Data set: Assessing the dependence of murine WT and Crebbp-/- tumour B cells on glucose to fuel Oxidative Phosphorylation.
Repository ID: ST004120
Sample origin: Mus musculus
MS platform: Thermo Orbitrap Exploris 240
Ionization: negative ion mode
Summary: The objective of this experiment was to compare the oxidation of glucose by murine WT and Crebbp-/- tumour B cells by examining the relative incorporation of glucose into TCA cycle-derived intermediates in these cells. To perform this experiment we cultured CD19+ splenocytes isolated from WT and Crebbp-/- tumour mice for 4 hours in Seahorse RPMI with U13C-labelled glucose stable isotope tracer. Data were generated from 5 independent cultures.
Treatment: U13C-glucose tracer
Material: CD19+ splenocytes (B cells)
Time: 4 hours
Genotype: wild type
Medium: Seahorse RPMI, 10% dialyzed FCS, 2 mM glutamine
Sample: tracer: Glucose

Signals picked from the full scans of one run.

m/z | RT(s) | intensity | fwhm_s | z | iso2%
612.717 | 931 | 3.6e4 | 6 | - | -
382.818 | 932 | 5.0e5 | 19 | - | -
570.728 | 932 | 2.0e5 | 9 | - | -
504.757 | 932 | 1.8e5 | 9 | - | -
384.816 | 932 | 1.2e5 | 17 | - | -
692.666 | 932 | 1.1e5 | 7 | - | -
328.850 | 932 | 1.1e5 | 10 | - | -
456.777 | 932 | 9.2e4 | 8 | - | -
670.685 | 932 | 6.8e4 | 15 | - | -
648.702 | 932 | 6.3e4 | 14 | - | -
457.776 | 932 | 5.9e4 | 6 | - | -
572.726 | 932 | 5.3e4 | 8 | - | -
517.746 | 932 | 5.3e4 | 4 | - | -
632.729 | 932 | 5.2e4 | 6 | - | -
598.724 | 932 | 4.8e4 | 4 | - | -
506.754 | 932 | 4.7e4 | 8 | - | -
792.623 | 932 | 4.2e4 | 9 | - | -
184.929 | 932 | 3.7e4 | 16 | - | -
631.698 | 932 | 3.6e4 | 4 | - | -
694.665 | 932 | 3.6e4 | 9 | - | -
639.684 | 932 | 3.5e4 | 6 | - | -
167.020 | 932 | 3.1e4 | 25 | - | -
525.733 | 932 | 3.1e4 | 13 | - | -
464.764 | 933 | 5.3e5 | 15 | 1 | 27
182.931 | 933 | 5.3e5 | 15 | - | -
548.746 | 933 | 1.8e5 | 9 | - | -
708.640 | 933 | 8.5e4 | 14 | 1 | 41
846.553 | 933 | 7.9e4 | 11 | - | -
830.578 | 933 | 7.7e4 | 11 | - | -
626.695 | 933 | 7.1e4 | 8 | - | -
588.700 | 933 | 5.8e4 | 14 | - | -
526.764 | 933 | 4.8e4 | 16 | - | -
832.577 | 933 | 3.8e4 | 14 | - | -
286.010 | 933 | 3.8e4 | 33 | - | -
395.807 | 933 | 3.5e4 | 15 | - | -
650.701 | 933 | 3.2e4 | 11 | - | -
810.595 | 933 | 3.1e4 | 7 | - | -
688.657 | 933 | 3.1e4 | 13 | - | -
748.632 | 933 | 3.0e4 | 6 | - | -
200.942 | 934 | 1.9e5 | 15 | - | -
586.702 | 934 | 1.8e5 | 15 | - | -
344.823 | 934 | 1.6e5 | 17 | - | -
686.659 | 934 | 7.5e4 | 12 | - | -
141.974 | 934 | 7.5e4 | 13 | - | -
604.674 | 934 | 6.5e4 | 12 | - | -
566.718 | 934 | 6.0e4 | 13 | - | -
130.975 | 934 | 5.8e4 | 14 | - | -
808.597 | 934 | 5.4e4 | 12 | - | -
786.614 | 934 | 4.7e4 | 10 | - | -
550.744 | 934 | 4.6e4 | 16 | - | -
642.669 | 934 | 4.5e4 | 14 | - | -
522.728 | 934 | 4.4e4 | 14 | - | -
770.640 | 934 | 3.9e4 | 10 | - | -
495.764 | 934 | 3.2e4 | 10 | - | -
94.066 | 934 | 3.1e4 | 50 | - | -
554.729 | 934 | 3.1e4 | 8 | - | -
222.885 | 935 | 2.7e5 | 16 | - | -
564.720 | 935 | 1.8e5 | 14 | - | -
194.908 | 935 | 1.7e5 | 7 | - | -
400.790 | 935 | 1.2e5 | 15 | - | -
140.940 | 935 | 6.0e4 | 14 | - | -
626.721 | 935 | 5.4e4 | 15 | - | -
172.926 | 935 | 4.3e4 | 11 | - | -
840.545 | 935 | 4.0e4 | 8 | - | -
260.906 | 935 | 3.9e4 | 9 | - | -
110.001 | 935 | 3.5e4 | 12 | - | -
726.612 | 935 | 3.3e4 | 10 | - | -
644.666 | 935 | 3.3e4 | 9 | - | -
198.905 | 936 | 4.7e5 | 11 | - | -
154.915 | 936 | 4.1e5 | 10 | - | -
602.676 | 936 | 1.3e5 | 13 | - | -
442.782 | 936 | 1.2e5 | 15 | - | -
74.968 | 936 | 1.1e5 | 12 | - | -
664.677 | 936 | 8.4e4 | 11 | 1 | 48
702.632 | 936 | 8.0e4 | 9 | - | -
156.914 | 936 | 7.0e4 | 10 | - | -
642.695 | 936 | 6.9e4 | 10 | - | -
119.002 | 936 | 6.0e4 | 12 | - | -
504.782 | 936 | 5.5e4 | 14 | - | -
472.750 | 936 | 5.2e4 | 11 | - | -
718.607 | 936 | 4.5e4 | 9 | - | -
298.862 | 936 | 4.1e4 | 9 | - | -
802.589 | 936 | 4.0e4 | 9 | - | -
615.698 | 936 | 3.4e4 | 9 | - | -
86.985 | 936 | 3.1e4 | 11 | - | -
320.844 | 937 | 1.9e5 | 14 | - | -
520.730 | 937 | 1.4e5 | 13 | - | -
416.764 | 937 | 8.8e4 | 11 | - | -
216.916 | 937 | 7.3e4 | 9 | - | -
404.826 | 937 | 7.2e4 | 15 | - | -
200.903 | 937 | 6.5e4 | 11 | - | -
172.917 | 937 | 5.8e4 | 40 | - | -
740.588 | 937 | 5.4e4 | 10 | - | -
221.891 | 937 | 5.4e4 | 13 | - | -
862.526 | 937 | 5.1e4 | 10 | - | -
634.623 | 937 | 3.4e4 | 7 | - | -
358.799 | 938 | 5.7e5 | 12 | - | -
398.792 | 938 | 4.8e5 | 13 | - | -
292.828 | 938 | 2.9e5 | 10 | - | -
414.766 | 938 | 2.7e5 | 11 | - | -
336.817 | 938 | 2.2e5 | 10 | - | -
374.773 | 938 | 1.7e5 | 10 | - | -
436.774 | 938 | 1.0e5 | 9 | - | -
618.650 | 938 | 9.1e4 | 8 | - | -
498.709 | 938 | 9.1e4 | 9 | - | -
536.704 | 938 | 8.3e4 | 11 | - | -
294.826 | 938 | 8.1e4 | 11 | - | -
542.738 | 938 | 7.9e4 | 10 | - | -
582.692 | 938 | 7.4e4 | 11 | - | -
338.815 | 938 | 7.3e4 | 9 | - | -
724.614 | 938 | 7.0e4 | 12 | - | -
558.712 | 938 | 6.8e4 | 8 | - | -
680.650 | 938 | 6.7e4 | 8 | - | -
520.756 | 938 | 6.1e4 | 10 | - | -
824.570 | 938 | 5.7e4 | 11 | - | -
536.730 | 938 | 5.5e4 | 6 | - | -
322.842 | 938 | 5.1e4 | 13 | - | -
620.648 | 938 | 5.0e4 | 8 | - | -
553.729 | 938 | 4.5e4 | 10 | - | -
864.525 | 938 | 4.2e4 | 8 | - | -
512.685 | 938 | 4.1e4 | 8 | - | -
704.631 | 938 | 4.1e4 | 8 | - | -
460.753 | 938 | 4.0e4 | 11 | - | -
266.011 | 938 | 4.0e4 | 36 | - | -
742.586 | 938 | 3.9e4 | 9 | - | -
545.742 | 938 | 3.9e4 | 10 | - | -
620.713 | 938 | 3.9e4 | 9 | - | -
438.772 | 938 | 3.9e4 | 8 | - | -
538.702 | 938 | 3.6e4 | 9 | - | -
603.707 | 938 | 3.5e4 | 9 | - | -
682.649 | 938 | 3.2e4 | 7 | - | -
552.678 | 938 | 3.2e4 | 7 | - | -
764.632 | 938 | 3.0e4 | 11 | - | -
480.738 | 939 | 3.8e5 | 12 | 1 | 34
496.711 | 939 | 2.1e5 | 10 | - | -
360.797 | 939 | 1.7e5 | 12 | - | -
580.694 | 939 | 1.4e5 | 11 | - | -
420.800 | 939 | 1.3e5 | 12 | - | -
458.756 | 939 | 1.3e5 | 11 | - | -
596.668 | 939 | 6.8e4 | 9 | - | -
376.771 | 939 | 6.4e4 | 9 | - | -
474.730 | 939 | 5.6e4 | 8 | - | -
658.669 | 939 | 5.2e4 | 8 | - | -
430.740 | 939 | 4.8e4 | 10 | - | -
444.780 | 939 | 4.7e4 | 11 | - | -
598.666 | 939 | 4.0e4 | 8 | - | -
569.702 | 939 | 3.5e4 | 6 | - | -
118.964 | 939 | 3.4e4 | 14 | - | -
654.684 | 939 | 3.3e4 | 5 | - | -
222.021 | 940 | 3.4e4 | 29 | - | -
71.014 | 941 | 6.5e4 | 6 | - | -
422.798 | 941 | 3.7e4 | 13 | - | -
343.829 | 942 | 3.3e4 | 14 | - | -
254.863 | 943 | 4.0e4 | 25 | - | -
376.801 | 943 | 3.2e4 | 17 | - | -
298.877 | 944 | 4.0e4 | 19 | - | -
676.693 | 944 | 3.3e4 | 10 | - | -
106.041 | 944 | 4.2e4 | 5 | - | -
204.913 | 945 | 5.7e5 | 19 | - | -
434.813 | 945 | 3.8e4 | 12 | - | -
442.772 | 945 | 3.4e4 | 21 | - | -
364.849 | 945 | 3.3e4 | 22 | - | -
115.004 | 946 | 6.3e4 | 156 | - | -
360.827 | 946 | 5.6e4 | 19 | - | -
256.864 | 946 | 4.1e4 | 22 | - | -
296.856 | 946 | 4.0e4 | 18 | - | -
404.841 | 946 | 3.4e4 | 16 | - | -
343.959 | 946 | 3.2e4 | 25 | - | -
432.816 | 947 | 2.4e5 | 12 | - | -
472.808 | 947 | 8.5e4 | 10 | - | -
538.780 | 947 | 4.9e4 | 11 | - | -
350.870 | 948 | 2.1e5 | 20 | - | -
282.903 | 948 | 5.9e4 | 18 | - | -
216.931 | 948 | 4.1e4 | 26 | - | -
409.931 | 948 | 4.0e4 | 21 | - | -
362.828 | 948 | 3.8e4 | 16 | - | -
466.791 | 948 | 3.3e4 | 16 | - | -
162.960 | 949 | 2.5e5 | 7 | - | -
426.798 | 949 | 5.7e4 | 12 | - | -
416.842 | 950 | 1.2e5 | 21 | - | -
278.881 | 950 | 7.4e4 | 29 | - | -
310.878 | 951 | 3.4e5 | 22 | - | -
327.985 | 951 | 7.7e4 | 28 | - | -
410.825 | 951 | 5.1e4 | 25 | - | -
287.993 | 951 | 4.4e4 | 26 | - | -
456.834 | 951 | 4.3e4 | 19 | - | -
433.949 | 951 | 3.8e4 | 24 | - | -
262.904 | 951 | 3.6e4 | 28 | - | -
116.929 | 952 | 2.1e5 | 13 | - | -
174.918 | 952 | 4.4e4 | 25 | - | -
393.957 | 954 | 6.1e4 | 27 | - | -
240.890 | 954 | 5.9e4 | 29 | - | -
450.817 | 954 | 3.2e4 | 21 | - | -
344.853 | 955 | 6.5e4 | 27 | - | -
280.882 | 955 | 4.7e4 | 26 | - | -
238.889 | 956 | 1.1e5 | 29 | - | -
162.960 | 961 | 3.3e5 | 39 | - | -
195.906 | 961 | 2.2e5 | 4 | - | -
117.929 | 961 | 2.1e5 | 4 | - | -
188.939 | 961 | 1.9e5 | 55 | - | -
